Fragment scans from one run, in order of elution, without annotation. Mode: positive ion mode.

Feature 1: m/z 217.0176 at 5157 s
128.961 11
133.055 6
155.046 77
157.038 100
157.923 13
161.186 6
173.006 99
174.155 8
175.218 14
199.200 87

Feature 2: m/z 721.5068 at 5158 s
183.937 38
636.448 34
637.374 26
639.451 24
661.337 90
663.467 38
677.504 19
678.564 28
703.403 100
704.381 48

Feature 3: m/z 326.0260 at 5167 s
251.128 5
265.187 6
265.946 100
266.978 66
268.076 6
282.149 5
298.280 6
307.236 7
308.170 36
309.164 19

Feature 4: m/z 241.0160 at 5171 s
139.166 3
171.108 3
180.122 7
180.996 100
181.949 80
182.971 12
199.146 11
205.215 7
223.124 34
224.088 5

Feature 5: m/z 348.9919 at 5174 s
109.124 10
195.037 12
265.224 11
267.023 22
289.233 30
291.227 42
303.298 13
321.239 17
331.224 100
347.327 25

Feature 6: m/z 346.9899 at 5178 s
186.912 17
234.131 18
259.189 15
287.044 100
289.136 49
291.225 16
304.167 23
305.187 19
329.253 83
330.089 19

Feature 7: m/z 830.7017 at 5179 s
184.015 100
574.401 4
689.839 5
701.743 4
768.879 8
770.850 13
771.661 9
811.927 6
812.846 28
813.595 4

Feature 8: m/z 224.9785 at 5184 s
124.087 5
151.126 5
167.114 5
179.141 23
182.151 11
183.166 8
189.139 5
197.137 11
207.164 100
208.074 23

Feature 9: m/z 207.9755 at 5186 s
116.053 1
148.111 2
151.125 1
164.040 1
166.086 3
190.122 1
190.157 2
207.976 100

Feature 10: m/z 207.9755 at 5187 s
116.011 30
147.995 68
164.095 56
166.146 44
166.997 41
173.023 25
180.117 85
180.913 36
190.160 86
191.159 100

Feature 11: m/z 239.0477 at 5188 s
133.000 8
179.007 100
181.157 5
182.100 6
193.172 5
196.088 9
196.996 39
197.965 3
221.109 37
222.171 9

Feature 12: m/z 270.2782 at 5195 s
185.028 20
186.959 14
188.008 20
197.048 22
210.147 17
211.149 13
228.189 14
235.178 15
252.183 100
253.182 86

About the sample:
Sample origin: Homo sapiens
Mass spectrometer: LTQ Orbitrap Velos
Material: Calu-3 2B4 cells
Method: lipidomics, positive mode
Treatment: MERS-CoV delta4b mutant infection
Time: 7 hours
Dataset: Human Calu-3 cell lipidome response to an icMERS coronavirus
